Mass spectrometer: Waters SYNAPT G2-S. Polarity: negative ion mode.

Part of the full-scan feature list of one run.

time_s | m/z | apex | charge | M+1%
87 | 188.093 | 9.3e2 | - | -
87 | 283.092 | 8.3e2 | - | -
87 | 652.084 | 8.0e2 | - | -
87 | 157.014 | 7.2e2 | - | -
87 | 249.062 | 5.9e2 | - | -
87 | 274.132 | 4.0e2 | - | -
87 | 300.074 | 3.9e2 | - | -
87 | 131.035 | 3.4e2 | - | -
88 | 250.039 | 3.5e3 | - | -
88 | 126.055 | 3.3e3 | - | -
88 | 481.107 | 3.3e3 | 1 | 25
88 | 334.115 | 2.8e3 | - | -
88 | 210.038 | 2.7e3 | - | -
88 | 344.100 | 2.6e3 | - | -
88 | 205.072 | 2.2e3 | - | -
88 | 232.029 | 1.4e3 | - | -
88 | 188.057 | 1.2e3 | - | -
88 | 398.146 | 1.2e3 | - | -
88 | 226.012 | 1.2e3 | - | -
88 | 429.126 | 8.7e2 | - | -
88 | 327.132 | 7.1e2 | - | -
88 | 192.023 | 6.4e2 | - | -
88 | 508.116 | 4.1e2 | - | -
88 | 241.979 | 3.2e2 | - | -
90 | 216.088 | 5.0e3 | 1 | 11
90 | 340.067 | 4.1e3 | - | -
90 | 116.035 | 3.4e3 | - | -
90 | 383.120 | 2.3e3 | - | -
90 | 409.125 | 2.2e3 | - | -
90 | 241.083 | 1.9e3 | - | -
90 | 290.088 | 1.7e3 | - | -
90 | 387.094 | 1.4e3 | - | -
90 | 123.008 | 9.8e2 | - | -
90 | 172.098 | 8.9e2 | - | -
90 | 197.093 | 8.7e2 | - | -
90 | 317.050 | 7.5e2 | - | -
90 | 303.073 | 6.2e2 | - | -
90 | 341.089 | 4.3e2 | - | -
90 | 169.051 | 2.8e2 | - | -
91 | 277.999 | 3.3e3 | - | -
91 | 313.056 | 2.3e3 | - | -
91 | 299.077 | 2.3e3 | - | -
91 | 245.060 | 2.1e3 | - | -
91 | 440.084 | 1.8e3 | 1 | 27
91 | 501.066 | 1.8e3 | - | -
91 | 353.109 | 1.2e3 | - | -
91 | 477.086 | 8.2e2 | - | -
91 | 262.003 | 6.8e2 | - | -
91 | 302.088 | 6.1e2 | - | -
91 | 285.053 | 5.3e2 | - | -
91 | 242.048 | 4.3e2 | - | -
92 | 265.093 | 3.8e3 | 1 | 10
92 | 669.101 | 2.4e3 | - | -
92 | 519.101 | 1.4e3 | - | -
92 | 271.991 | 1.4e3 | - | -
92 | 276.109 | 1.4e3 | - | -
92 | 741.122 | 1.4e3 | - | -
92 | 723.110 | 1.2e3 | - | -
92 | 248.024 | 1.2e3 | - | -
92 | 195.033 | 1.2e3 | - | -
92 | 345.131 | 1.1e3 | - | -
92 | 340.051 | 9.0e2 | - | -
92 | 197.045 | 8.2e2 | - | -
92 | 345.086 | 6.2e2 | - | -
92 | 299.125 | 4.3e2 | - | -
92 | 287.077 | 4.1e2 | - | -
93 | 205.035 | 3.9e3 | - | -
93 | 213.088 | 3.5e3 | - | -
93 | 289.057 | 3.3e3 | - | -
93 | 203.997 | 3.1e3 | - | -
93 | 297.119 | 3.0e3 | - | -
93 | 120.012 | 3.0e3 | - | -
93 | 490.115 | 2.8e3 | - | -
93 | 171.066 | 1.9e3 | - | -
93 | 251.114 | 1.5e3 | - | -
93 | 269.079 | 1.5e3 | - | -
93 | 226.036 | 9.7e2 | - | -
93 | 467.093 | 7.2e2 | - | -
93 | 590.079 | 4.7e2 | - | -
94 | 275.023 | 4.4e3 | 1 | 10
94 | 296.948 | 3.3e3 | - | -
94 | 331.097 | 2.5e3 | - | -
94 | 135.045 | 2.4e3 | - | -
94 | 454.194 | 2.2e3 | - | -
94 | 272.992 | 2.0e3 | - | -
94 | 470.095 | 1.6e3 | - | -
94 | 266.034 | 1.3e3 | - | -
94 | 145.050 | 8.7e2 | - | -
94 | 227.057 | 8.2e2 | - | -
94 | 224.963 | 7.5e2 | - | -
94 | 208.989 | 7.0e2 | - | -
94 | 233.013 | 7.0e2 | - | -
94 | 287.090 | 6.9e2 | - | -
94 | 274.989 | 5.8e2 | - | -
94 | 300.121 | 4.7e2 | - | -
94 | 298.948 | 4.5e2 | - | -
94 | 499.070 | 4.4e2 | - | -
94 | 151.040 | 2.9e2 | - | -
95 | 238.021 | 4.9e3 | 1 | 10
95 | 162.023 | 4.0e3 | - | -
95 | 220.976 | 2.7e3 | - | -
95 | 234.992 | 1.9e3 | - | -
95 | 293.033 | 1.7e3 | - | -
95 | 354.084 | 1.6e3 | - | -
95 | 172.061 | 1.5e3 | - | -
95 | 192.981 | 1.2e3 | - | -
95 | 389.109 | 1.2e3 | - | -
95 | 341.147 | 7.3e2 | - | -
95 | 145.014 | 7.3e2 | - | -
95 | 191.056 | 6.0e2 | - | -
95 | 290.033 | 4.3e2 | - | -
96 | 309.119 | 3.5e3 | - | -
96 | 574.097 | 3.3e3 | - | -
96 | 301.057 | 2.3e3 | - | -
96 | 116.071 | 1.4e3 | - | -
96 | 243.050 | 1.2e3 | - | -
96 | 351.092 | 7.8e2 | - | -
96 | 256.046 | 6.9e2 | - | -
96 | 141.019 | 6.3e2 | - | -
96 | 249.098 | 6.1e2 | - | -
96 | 336.039 | 4.1e2 | - | -
96 | 292.997 | 3.2e2 | - | -
97 | 226.021 | 4.0e3 | - | -
97 | 160.061 | 3.0e3 | - | -
97 | 244.083 | 3.0e3 | - | -
97 | 158.082 | 2.5e3 | - | -
97 | 359.063 | 2.1e3 | - | -
97 | 184.061 | 2.0e3 | - | -
97 | 410.072 | 7.4e2 | - | -
97 | 625.160 | 6.3e2 | - | -
97 | 368.100 | 6.1e2 | - | -
97 | 307.103 | 4.9e2 | - | -
98 | 267.073 | 4.9e3 | - | -
98 | 337.076 | 3.4e3 | - | -
98 | 178.053 | 3.0e3 | - | -
98 | 211.072 | 2.9e3 | - | -
98 | 232.083 | 2.7e3 | - | -
98 | 160.040 | 2.6e3 | - | -
98 | 497.116 | 1.3e3 | - | -
98 | 375.132 | 7.8e2 | - | -
98 | 216.034 | 7.7e2 | - | -
98 | 356.064 | 7.0e2 | - | -
98 | 127.039 | 5.0e2 | - | -
99 | 329.052 | 3.4e3 | - | -
99 | 291.018 | 3.2e3 | - | -
99 | 250.075 | 2.6e3 | - | -
99 | 302.082 | 2.3e3 | - | -
99 | 452.084 | 1.8e3 | 1 | 24
99 | 339.071 | 1.8e3 | - | -
99 | 642.133 | 1.5e3 | - | -
99 | 321.077 | 1.4e3 | - | -
99 | 121.030 | 1.4e3 | - | -
99 | 512.066 | 1.2e3 | - | -
99 | 245.060 | 1.2e3 | - | -
99 | 624.078 | 1.1e3 | - | -
99 | 335.098 | 1.1e3 | - | -
99 | 320.092 | 9.6e2 | - | -
99 | 382.120 | 8.6e2 | - | -
99 | 179.056 | 7.6e2 | - | -
99 | 393.097 | 7.5e2 | - | -
99 | 453.125 | 7.2e2 | - | -
99 | 291.070 | 7.1e2 | - | -
99 | 687.110 | 6.0e2 | - | -
99 | 185.045 | 5.4e2 | - | -
99 | 203.056 | 4.4e2 | - | -
99 | 428.043 | 3.7e2 | - | -
101 | 205.035 | 3.7e3 | - | -
101 | 273.062 | 3.5e3 | - | -
101 | 319.062 | 3.2e3 | - | -
101 | 359.098 | 2.4e3 | - | -
101 | 213.040 | 2.3e3 | - | -
101 | 435.080 | 2.1e3 | 1 | 21
101 | 200.056 | 1.6e3 | - | -
101 | 582.255 | 1.6e3 | - | -
101 | 238.076 | 1.4e3 | - | -
101 | 289.141 | 1.2e3 | - | -
101 | 369.044 | 1.1e3 | - | -
101 | 418.132 | 9.8e2 | - | -
101 | 253.047 | 9.2e2 | - | -
101 | 358.125 | 9.2e2 | - | -
101 | 505.085 | 6.6e2 | - | -
101 | 242.067 | 6.1e2 | - | -
101 | 285.110 | 5.8e2 | - | -
101 | 156.066 | 5.6e2 | - | -
102 | 137.024 | 4.9e3 | - | -
102 | 299.078 | 3.2e3 | - | -
102 | 123.008 | 8.9e2 | - | -
103 | 419.121 | 3.5e3 | 1 | 27
103 | 248.971 | 3.4e3 | - | -
103 | 293.088 | 3.1e3 | - | -
103 | 243.992 | 2.6e3 | - | -
103 | 288.018 | 2.5e3 | - | -
103 | 283.044 | 2.4e3 | - | -
103 | 115.040 | 1.7e3 | - | -
103 | 247.079 | 1.7e3 | - | -
103 | 169.014 | 1.3e3 | - | -
103 | 425.034 | 1.2e3 | - | -
103 | 641.152 | 9.1e2 | - | -
103 | 359.156 | 5.5e2 | - | -
103 | 387.132 | 4.5e2 | - | -
